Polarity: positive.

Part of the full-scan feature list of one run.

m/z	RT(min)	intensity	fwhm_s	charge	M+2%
143.964	13.34	5.5e1	33	-	-
115.967	13.35	3.3e1	16	-	-
337.280	13.35	2.6e1	7	-	-
313.904	13.35	1.2e1	4	-	-
156.988	13.35	1.1e1	5	-	-
128.952	13.35	1.0e1	3	-	-
241.889	13.36	2.2e1	11	-	-
113.967	13.37	2.6e1	27	-	-
149.028	13.38	9.1e0	3	-	-
156.992	13.39	1.6e1	6	-	-
101.009	13.39	9.1e0	6	-	-
158.968	13.39	2.7e1	4	-	-
165.987	13.40	1.9e1	5	-	-
223.999	13.40	1.7e1	5	-	-
130.017	13.41	1.0e1	4	-	-
243.888	13.43	4.1e1	7	-	-
141.988	13.43	3.9e1	8	-	-
145.959	13.43	2.3e1	4	-	-
101.509	13.45	1.4e1	23	-	-
117.963	13.45	1.2e1	6	-	-
256.912	13.46	1.2e1	3	-	-
138.983	13.47	1.5e1	8	-	-
140.998	13.48	3.7e1	10	-	-
128.954	13.48	1.2e1	5	-	-
141.960	13.49	3.3e1	13	-	-
223.988	13.49	1.7e1	6	-	-
165.992	13.49	1.3e1	5	-	-
443.336	13.50	1.8e1	6	-	-
223.993	13.52	1.9e1	6	-	-
182.972	13.53	3.8e1	4	-	-
137.968	13.53	1.3e1	8	-	-
839.519	13.53	1.1e1	4	-	-
241.891	13.55	2.1e1	5	-	-
245.884	13.55	1.7e1	3	-	-
506.251	13.56	1.6e1	3	-	-
112.965	13.56	1.0e1	4	-	-
540.192	13.56	2.4e1	6	-	-
337.276	13.56	1.6e1	6	-	-
145.956	13.57	2.3e1	10	-	-
284.916	13.58	1.9e1	6	-	-
100.013	13.58	1.9e1	9	-	-
291.612	13.58	1.6e1	4	-	-
483.273	13.59	5.6e1	10	-	-
537.188	13.60	1.9e1	4	-	-
300.978	13.60	1.3e1	5	-	-
965.539	13.61	3.0e1	7	1	-
473.266	13.61	1.3e1	5	-	-
302.980	13.61	4.9e1	10	-	-
304.985	13.61	2.0e1	5	-	-
536.184	13.61	1.9e1	9	-	-
511.233	13.61	1.7e1	6	-	-
290.613	13.62	3.6e1	7	2	-
141.986	13.62	3.3e1	4	-	-
540.198	13.63	3.3e1	8	-	-
142.995	13.63	1.7e1	9	-	-
114.018	13.64	1.1e1	6	-	-
243.891	13.65	3.9e1	16	-	-
182.962	13.65	2.3e1	8	-	-
223.990	13.65	1.8e1	5	-	-
422.384	13.65	1.1e1	5	-	-
541.193	13.66	4.1e1	10	-	-
241.891	13.66	1.6e1	6	-	-
113.969	13.67	2.1e1	8	-	-
271.095	13.67	2.1e1	5	-	-
685.131	13.67	1.3e1	3	-	-
506.248	13.67	1.2e1	5	-	-
399.309	13.69	1.3e1	5	-	-
101.072	13.70	2.2e1	17	-	-
223.996	13.71	2.1e1	4	-	-
112.519	13.74	4.2e1	39	-	-
438.395	13.74	1.0e1	3	-	-
223.991	13.77	2.2e1	5	-	-
138.982	13.77	1.2e1	7	-	-
157.000	13.78	1.4e1	4	-	-
101.011	13.78	1.1e1	8	-	-
141.961	13.78	2.8e1	9	-	-
100.015	13.78	1.6e1	10	-	-
117.964	13.78	1.5e1	15	-	-
154.970	13.79	1.5e1	6	-	-
243.886	13.81	3.6e1	3	-	-
145.959	13.81	2.6e1	5	-	-
512.413	13.81	1.6e1	4	-	-
790.607	13.81	1.4e1	7	-	-
137.965	13.83	9.8e0	9	-	-
223.994	13.83	1.8e1	3	-	-
113.970	13.83	1.7e1	4	-	-
241.885	13.84	2.0e1	4	-	-
158.965	13.85	2.2e1	4	-	-
142.992	13.85	1.9e1	6	-	-
408.376	13.85	1.1e1	5	-	-
443.351	13.86	1.1e1	5	-	-
101.511	13.89	9.1e0	5	-	-
158.972	13.89	2.2e1	4	-	-
295.898	13.90	1.1e1	3	-	-
101.509	13.94	1.2e1	8	-	-
284.914	13.94	1.9e1	8	-	-
140.997	13.95	4.4e1	18	-	-
182.969	13.95	3.6e1	22	-	-
895.436	13.95	1.2e1	6	-	-
243.890	13.97	3.5e1	9	-	-
186.980	13.97	3.3e1	8	-	-
115.967	14.00	3.1e1	23	-	-
840.510	14.00	1.7e1	3	-	-
165.990	14.01	2.1e1	12	-	-
526.438	14.04	1.7e1	7	-	-
158.966	14.04	1.6e1	5	-	-
580.579	14.04	1.2e1	5	-	-
284.915	14.05	2.5e1	5	-	-
154.966	14.05	1.2e1	4	-	-
839.513	14.05	3.1e1	4	-	-
115.966	14.05	2.9e1	4	-	-
114.015	14.06	1.2e1	4	-	-
110.019	14.07	2.2e1	37	-	-
101.071	14.07	2.0e1	14	-	-
145.960	14.09	3.2e1	12	-	-
746.574	14.09	2.2e1	6	-	-
165.993	14.09	2.1e1	11	-	-
263.241	14.09	1.1e1	3	-	-
140.998	14.14	4.3e1	14	-	-
245.881	14.15	2.4e1	7	-	-
113.969	14.15	1.3e1	12	-	-
856.529	14.15	1.1e1	9	-	-
279.234	14.16	3.1e1	5	-	-
101.075	14.16	2.0e1	6	-	-
335.155	14.16	1.5e1	4	-	-
526.439	14.17	9.8e0	3	-	-
144.986	14.18	1.5e1	3	-	-
632.622	14.18	1.3e1	4	-	-
896.432	14.18	1.2e1	4	-	-
137.969	14.18	1.1e1	7	-	-
182.968	14.19	3.5e1	10	-	-
702.553	14.20	1.3e1	3	-	-
658.517	14.21	1.3e1	5	-	-
117.960	14.21	1.0e1	3	-	-
711.472	14.22	3.2e1	6	-	-
101.508	14.22	1.6e1	12	-	-
128.952	14.22	9.7e0	6	-	-
101.011	14.23	1.2e1	6	-	-
149.021	14.23	9.9e0	4	-	-
840.489	14.24	1.8e1	4	-	-
313.912	14.24	1.2e1	6	-	-
158.964	14.25	1.6e1	10	-	-
335.273	14.25	1.1e1	4	-	-
385.195	14.25	1.0e1	7	-	-
839.503	14.26	2.7e1	10	-	-
897.451	14.26	1.0e1	4	-	-
531.409	14.28	3.4e1	2	-	-
839.512	14.28	3.0e1	7	-	-
622.622	14.28	1.1e1	7	-	-
125.978	14.28	9.1e0	8	-	-
243.889	14.29	4.7e1	7	-	-
549.415	14.29	1.7e1	3	-	-
156.997	14.29	1.4e1	6	-	-
599.409	14.30	3.7e1	5	-	-
616.410	14.30	2.5e1	4	-	-
840.516	14.31	1.5e1	5	-	-
617.435	14.32	2.8e1	4	-	-
634.423	14.32	2.5e1	5	-	-
141.960	14.32	2.2e1	4	-	-
492.449	14.32	1.0e1	6	-	-
243.885	14.35	4.6e1	3	-	-
897.409	14.35	1.2e1	6	-	-
492.463	14.35	1.2e1	4	-	-
620.609	14.35	1.0e1	10	-	-
566.564	14.36	1.3e1	10	-	-
117.964	14.36	1.1e1	6	-	-
141.986	14.37	3.9e1	3	-	-
165.990	14.37	1.7e1	11	-	-
113.969	14.37	1.4e1	5	-	-
182.191	14.37	9.4e0	5	-	-
408.377	14.38	1.1e1	5	-	-
125.971	14.38	9.2e0	5	-	-
140.999	14.39	4.5e1	7	-	-
182.963	14.40	3.1e1	5	-	-
443.332	14.40	1.7e1	4	-	-
144.988	14.41	1.8e1	3	-	-
142.996	14.42	1.9e1	6	-	-
492.461	14.43	1.0e1	10	-	-
115.968	14.44	3.1e1	25	-	-
856.526	14.44	1.6e1	3	-	-
101.510	14.46	1.6e1	5	-	-
114.015	14.47	1.0e1	21	-	-
570.472	14.47	1.0e1	6	-	-
896.426	14.48	1.3e1	7	-	-
140.999	14.49	3.4e1	4	-	-
142.992	14.49	1.7e1	6	-	-
367.193	14.49	1.3e1	7	-	-
604.601	14.49	1.0e1	4	-	-
223.995	14.49	2.2e1	8	-	-
534.503	14.50	1.0e1	7	-	-
156.995	14.51	1.1e1	6	-	-
648.632	14.51	1.0e1	5	-	-
284.921	14.52	2.6e1	4	-	-
142.997	14.53	1.9e1	4	-	-
622.636	14.53	1.4e1	3	-	-
608.602	14.53	1.3e1	4	-	-
570.455	14.53	1.1e1	4	-	-
522.500	14.53	1.1e1	4	-	-
165.994	14.54	1.6e1	4	-	-
454.433	14.54	1.1e1	4	-	-
